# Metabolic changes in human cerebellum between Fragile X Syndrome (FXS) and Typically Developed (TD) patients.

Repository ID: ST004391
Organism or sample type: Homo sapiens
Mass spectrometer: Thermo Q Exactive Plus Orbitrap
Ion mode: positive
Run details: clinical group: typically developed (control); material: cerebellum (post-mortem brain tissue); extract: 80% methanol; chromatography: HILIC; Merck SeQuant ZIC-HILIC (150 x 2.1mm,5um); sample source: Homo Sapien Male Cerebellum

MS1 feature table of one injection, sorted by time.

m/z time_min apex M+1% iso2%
153.102 9.06 2.3e4 - -
533.387 9.06 2.2e4 - -
141.102 9.06 2.0e4 - -
251.939 9.08 3.6e4 - -
180.102 9.08 2.7e4 - -
387.197 9.08 2.4e4 - -
117.139 9.08 2.2e4 - -
140.082 9.11 5.1e4 - -
388.181 9.11 4.5e4 - -
320.110 9.11 4.0e4 - -
124.087 9.11 3.4e4 - -
158.991 9.11 2.6e4 - -
192.033 9.11 2.4e4 - -
209.154 9.11 2.3e4 - -
428.036 9.13 1.6e5 - -
297.034 9.13 5.1e4 - -
134.081 9.13 4.3e4 - -
324.045 9.13 3.4e4 - -
450.018 9.13 3.4e4 - -
294.206 9.13 2.3e4 - -
302.063 9.15 2.9e4 - -
125.107 9.15 2.7e4 - -
128.144 9.15 2.2e4 - -
284.053 9.18 5.3e4 - -
137.946 9.18 4.8e4 - -
169.097 9.18 3.0e4 - -
380.095 9.18 2.6e4 - -
319.016 9.18 2.6e4 - -
174.007 9.18 2.5e4 - -
680.479 9.18 2.3e4 - -
285.200 9.18 2.2e4 - -
285.181 9.18 2.2e4 - -
136.087 9.18 2.1e4 - -
308.279 9.18 2.1e4 - -
157.984 9.18 2.1e4 - -
124.059 9.18 2.0e4 - -
200.863 9.18 2.0e4 - -
107.049 9.18 2.0e4 - -
289.976 9.18 1.9e4 - -
192.138 9.18 1.9e4 - -
88.079 9.20 4.1e4 - -
511.096 9.20 3.9e4 - -
124.087 9.20 3.5e4 - -
234.185 9.20 3.0e4 - -
132.089 9.20 3.0e4 - -
215.103 9.20 2.4e4 - -
183.149 9.20 2.3e4 - -
276.119 9.23 1.2e5 - -
235.092 9.23 8.3e4 - -
249.108 9.23 4.5e4 - -
175.083 9.23 4.2e4 - -
263.052 9.23 3.4e4 - -
159.986 9.23 3.2e4 - -
275.135 9.23 2.6e4 - -
112.051 9.23 2.6e4 - -
152.071 9.23 2.6e4 - -
123.080 9.23 2.3e4 - -
124.041 9.25 4.3e4 - -
211.169 9.25 2.6e4 - -
182.009 9.25 2.5e4 - -
157.170 9.25 2.5e4 - -
213.148 9.25 2.2e4 - -
444.331 9.25 1.9e4 - -
608.088 9.28 5.7e4 - -
257.006 9.28 5.3e4 - -
162.907 9.28 4.9e4 - -
126.103 9.28 4.0e4 - -
239.106 9.28 3.3e4 - -
158.991 9.28 3.3e4 - -
162.998 9.28 3.2e4 - -
166.065 9.28 2.1e4 - -
255.972 9.28 2.0e4 - -
156.158 9.28 2.0e4 - -
79.042 9.28 1.8e4 - -
163.054 9.30 2.4e4 - -
219.174 9.30 2.2e4 - -
162.113 9.30 1.9e4 - -
188.107 9.30 1.7e4 - -
214.971 9.33 6.6e4 - -
201.976 9.33 3.6e4 - -
193.122 9.33 3.3e4 - -
620.099 9.33 3.3e4 - -
256.263 9.33 2.8e4 - -
138.055 9.33 2.5e4 - -
171.142 9.33 2.3e4 - -
156.984 9.33 1.9e4 - -
282.035 9.35 6.3e4 - -
222.962 9.35 6.2e4 - -
124.087 9.35 5.0e4 - -
162.983 9.35 3.8e4 - -
709.490 9.35 3.5e4 - -
183.102 9.35 3.2e4 - -
154.923 9.35 2.9e4 - -
202.144 9.35 2.7e4 - -
136.912 9.35 2.6e4 - -
214.981 9.35 2.4e4 - -
238.936 9.35 1.7e4 - -
250.927 9.37 5.5e4 - -
256.916 9.37 4.4e4 - -
248.931 9.37 4.1e4 - -
160.901 9.37 3.7e4 - -
78.956 9.37 3.2e4 - -
154.913 9.37 2.9e4 - -
119.090 9.37 2.3e4 - -
128.954 9.40 1.6e5 - -
144.927 9.40 1.2e5 - -
262.103 9.40 9.2e4 - -
159.149 9.40 8.4e4 - -
278.898 9.40 3.8e4 - -
610.184 9.40 3.2e4 - -
255.064 9.40 3.0e4 - -
759.221 9.40 2.8e4 - -
136.087 9.40 2.7e4 - -
424.363 9.40 2.2e4 - -
258.206 9.40 2.2e4 - -
183.010 9.40 1.9e4 - -
134.081 9.42 4.1e4 - -
157.097 9.42 3.1e4 - -
158.992 9.42 3.1e4 - -
224.958 9.42 3.0e4 - -
119.957 9.42 2.7e4 - -
87.056 9.42 2.2e4 - -
226.994 9.42 2.2e4 - -
336.311 9.45 2.7e4 - -
171.143 9.45 2.6e4 - -
363.187 9.45 2.1e4 - -
220.894 9.45 2.1e4 - -
138.091 9.45 2.0e4 - -
680.479 9.45 1.9e4 - -
262.151 9.47 5.8e4 - -
263.013 9.47 3.4e4 - -
139.087 9.47 2.8e4 - -
141.091 9.47 2.6e4 - -
258.170 9.47 2.5e4 - -
155.997 9.47 2.3e4 - -
143.040 9.47 2.1e4 - -
231.097 9.50 8.4e4 - -
191.066 9.50 5.0e4 - -
191.139 9.50 3.1e4 - -
277.139 9.50 3.0e4 - -
140.996 9.50 2.9e4 - -
96.064 9.50 1.9e4 - -
259.920 9.52 3.6e4 - -
275.171 9.52 2.8e4 - -
97.040 9.52 2.5e4 - -
188.092 9.52 2.3e4 - -
234.145 9.55 9.4e4 - -
201.964 9.55 8.4e4 - -
240.968 9.55 6.5e4 - -
187.071 9.55 4.9e4 - -
207.972 9.55 4.8e4 - -
327.009 9.55 4.7e4 - -
205.035 9.55 3.9e4 - -
360.947 9.55 3.3e4 - -
205.022 9.55 3.0e4 - -
133.101 9.55 2.7e4 - -
166.086 9.55 2.5e4 - -
132.991 9.55 2.0e4 - -
300.906 9.55 2.0e4 - -
238.972 9.57 1.5e5 - -
283.045 9.57 1.3e5 - -
260.954 9.57 8.1e4 - -
305.027 9.57 7.8e4 - -
179.982 9.57 7.0e4 - -
120.966 9.57 5.4e4 - -
338.965 9.57 3.8e4 - -
353.114 9.57 3.6e4 - -
238.963 9.57 3.5e4 - -
262.950 9.57 3.4e4 - -
239.970 9.57 3.0e4 - -
285.915 9.57 3.0e4 - -
103.062 9.57 2.9e4 - -
212.164 9.57 2.4e4 - -
279.999 9.59 7.7e4 - -
153.102 9.59 2.6e4 - -
309.041 9.59 2.6e4 - -
223.941 9.59 2.5e4 - -
149.060 9.59 2.1e4 - -
124.086 9.62 4.4e4 - -
261.155 9.62 3.9e4 - -
380.095 9.62 3.5e4 - -
230.102 9.62 3.1e4 - -
220.004 9.62 2.7e4 - -
174.007 9.62 2.1e4 - -
74.099 9.64 7.0e4 - -
126.091 9.64 4.3e4 - -
199.996 9.64 3.2e4 - -
171.157 9.64 2.3e4 - -
184.170 9.64 2.2e4 - -
232.140 9.67 1.5e5 - -
161.128 9.67 7.5e4 - -
308.000 9.67 3.9e4 - -
314.149 9.67 3.5e4 - -
258.939 9.67 2.5e4 - -
204.134 9.69 1.0e5 - -
306.005 9.69 9.2e4 - -
373.029 9.69 3.8e4 - -
244.067 9.69 3.6e4 - -
265.104 9.69 3.5e4 - -
357.055 9.72 1.3e5 - -
221.077 9.72 1.1e5 - -
276.983 9.72 3.9e4 - -
270.069 9.72 2.7e4 - -
142.097 9.72 2.5e4 - -
203.053 9.74 1.0e5 - -
380.131 9.74 9.0e4 - -
280.012 9.74 5.7e4 - -
271.105 9.74 5.4e4 - -
209.059 9.74 5.3e4 - -
356.949 9.74 5.1e4 - -
158.118 9.74 5.0e4 - -
283.019 9.74 4.7e4 - -
156.007 9.74 3.8e4 - -
392.287 9.74 3.5e4 - -
104.120 9.76 1.4e5 - -
104.119 9.76 1.3e5 - -
278.017 9.76 1.1e5 - -
104.142 9.76 1.1e5 - -
104.099 9.76 1.1e5 - -
248.088 9.76 7.8e4 - -
432.944 9.76 7.4e4 - -
375.993 9.76 5.6e4 - -
747.885 9.76 5.5e4 - -
150.027 9.76 3.8e4 - -
150.991 9.76 3.6e4 - -
153.091 9.76 3.6e4 - -
300.976 9.76 3.3e4 - -
114.055 9.76 2.7e4 - -
157.097 9.76 2.5e4 - -
280.990 9.79 1.5e5 - -
376.971 9.79 1.4e5 - -
262.139 9.79 1.2e5 - -
334.967 9.79 1.2e5 - -
245.057 9.79 9.2e4 - -
398.953 9.79 8.9e4 - -
216.087 9.79 8.5e4 - -
336.962 9.79 4.8e4 - -
474.948 9.79 4.6e4 - -
109.076 9.79 4.5e4 - -
164.092 9.79 4.4e4 - -
112.018 9.79 3.9e4 - -
202.144 9.79 2.8e4 - -
294.227 9.79 2.6e4 - -
124.076 9.79 2.5e4 - -
114.105 9.79 2.3e4 - -
322.016 9.81 1.0e5 - -
335.931 9.81 7.8e4 - -
378.966 9.81 4.4e4 - -
244.191 9.81 4.0e4 - -
214.180 9.81 3.6e4 - -
240.925 9.81 3.4e4 - -
120.102 9.81 3.4e4 - -
117.066 9.81 2.6e4 - -
74.098 9.84 1.4e5 - -
127.123 9.84 1.0e5 - -
304.161 9.84 7.7e4 - -
747.717 9.84 6.1e4 - -
164.128 9.84 5.1e4 - -
414.864 9.84 3.8e4 - -
124.059 9.84 3.3e4 - -
184.181 9.84 3.2e4 - -
301.017 9.84 2.9e4 - -
420.331 9.84 2.8e4 - -
243.026 9.86 6.1e4 - -
172.146 9.86 4.0e4 - -
152.071 9.86 3.4e4 - -
149.060 9.86 3.2e4 - -
237.955 9.89 1.5e5 - -
324.059 9.89 5.6e4 - -
313.029 9.89 3.1e4 - -
306.095 9.89 2.8e4 - -
141.102 9.89 2.5e4 - -
447.067 9.91 1.1e5 - -
212.085 9.91 6.7e4 - -
293.907 9.91 6.2e4 - -
212.164 9.91 3.2e4 - -
105.045 9.91 3.0e4 - -
260.197 9.93 1.6e5 - -
334.934 9.93 6.2e4 - -
219.005 9.93 4.5e4 - -
273.037 9.93 4.4e4 - -
258.279 9.93 3.2e4 - -
262.907 9.96 7.7e4 - -
834.088 9.96 5.1e4 - -
124.087 9.96 4.6e4 - -
413.866 9.96 3.9e4 - -
229.235 9.96 2.9e4 - -
354.036 9.96 2.6e4 - -
837.755 9.96 2.5e4 - -
97.040 9.96 2.3e4 - -
238.952 9.98 1.2e5 - -
276.155 9.98 8.6e4 - -
158.922 9.98 8.2e4 - -
212.106 9.98 6.4e4 - -
134.081 9.98 5.4e4 - -
358.233 9.98 3.3e4 - -
200.128 9.98 2.8e4 - -
796.540 9.98 2.5e4 - -
285.181 9.98 2.3e4 - -
73.077 9.98 2.2e4 - -
182.190 9.98 2.1e4 - -
138.091 9.98 1.9e4 - -
278.881 10.01 4.9e4 - -
234.185 10.01 2.6e4 - -
295.902 10.01 2.6e4 - -
114.105 10.01 2.2e4 - -
265.112 10.03 9.4e4 - -
90.055 10.03 2.2e4 - -
277.983 10.03 2.1e4 - -
315.889 10.06 4.8e4 - -
155.118 10.06 4.1e4 - -
336.882 10.06 3.8e4 - -
112.018 10.06 3.4e4 - -
94.066 10.06 3.4e4 - -
122.086 10.06 2.4e4 - -
124.112 10.06 2.2e4 - -
205.155 10.08 7.0e4 - -
770.084 10.08 5.1e4 - -
244.191 10.08 3.4e4 - -
265.104 10.08 3.1e4 - -
203.007 10.10 6.9e4 - -
405.009 10.10 4.5e4 - -
134.118 10.10 3.5e4 - -
230.175 10.10 3.0e4 - -
234.939 10.10 2.9e4 - -
164.107 10.10 2.7e4 - -
214.952 10.10 2.5e4 - -
210.197 10.13 2.1e4 - -
291.130 10.15 5.4e4 - -
422.036 10.15 3.6e4 - -
212.081 10.15 2.9e4 - -
126.091 10.15 2.9e4 - -
584.088 10.15 2.7e4 - -
235.913 10.15 2.5e4 - -
147.065 10.15 2.1e4 - -
143.118 10.18 2.6e4 - -
193.122 10.18 2.4e4 - -
105.074 10.18 2.3e4 - -
237.939 10.18 2.1e4 - -
134.081 10.20 5.0e4 - -
228.123 10.20 2.8e4 - -
141.102 10.20 2.7e4 - -
164.136 10.20 2.7e4 - -
97.040 10.20 1.9e4 - -
132.991 10.23 2.7e4 - -
181.122 10.23 2.2e4 - -
531.407 10.23 2.1e4 - -
386.047 10.25 5.2e4 - -
152.057 10.25 3.6e4 - -
124.087 10.25 3.5e4 - -
133.101 10.25 2.8e4 - -
766.466 10.25 2.8e4 - -
285.181 10.25 2.7e4 - -
96.064 10.25 2.5e4 - -
160.116 10.25 2.3e4 - -
87.056 10.28 2.3e4 - -
261.037 10.30 9.7e4 - -
258.939 10.30 6.9e4 - -
306.094 10.30 6.0e4 - -
308.127 10.30 4.7e4 - -
170.118 10.30 3.3e4 - -
283.019 10.32 1.1e5 - -
212.957 10.32 5.0e4 - -
127.039 10.32 5.0e4 - -
337.871 10.32 2.5e4 - -
225.016 10.35 4.9e4 - -
243.026 10.35 4.7e4 - -
278.063 10.35 4.2e4 - -
195.138 10.35 2.3e4 - -
353.207 10.35 2.3e4 - -
139.087 10.35 2.3e4 - -
759.220 10.35 2.3e4 - -
134.081 10.37 5.0e4 - -
98.985 10.37 4.7e4 - -
304.175 10.37 3.2e4 - -
200.201 10.37 2.7e4 - -
216.159 10.37 2.5e4 - -
156.158 10.37 2.2e4 - -
124.112 10.40 2.5e4 - -
427.095 10.42 1.1e5 - -
538.168 10.42 7.5e4 - -
426.171 10.42 5.7e4 - -
366.150 10.42 5.6e4 - -
931.955 10.42 5.1e4 - -
297.048 10.42 4.2e4 - -
363.013 10.42 3.1e4 - -
631.170 10.45 1.3e5 - -
84.045 10.45 1.3e5 - -
287.087 10.45 1.0e5 - -
712.365 10.45 5.1e4 - -
933.757 10.45 5.0e4 - -
365.035 10.45 4.4e4 - -
931.652 10.45 4.1e4 - -
102.055 10.45 3.9e4 - -
154.086 10.45 3.6e4 - -
504.996 10.45 3.3e4 - -
294.206 10.45 2.4e4 - -
132.089 10.45 2.3e4 - -
240.988 10.45 1.9e4 - -
361.017 10.47 9.4e4 - -
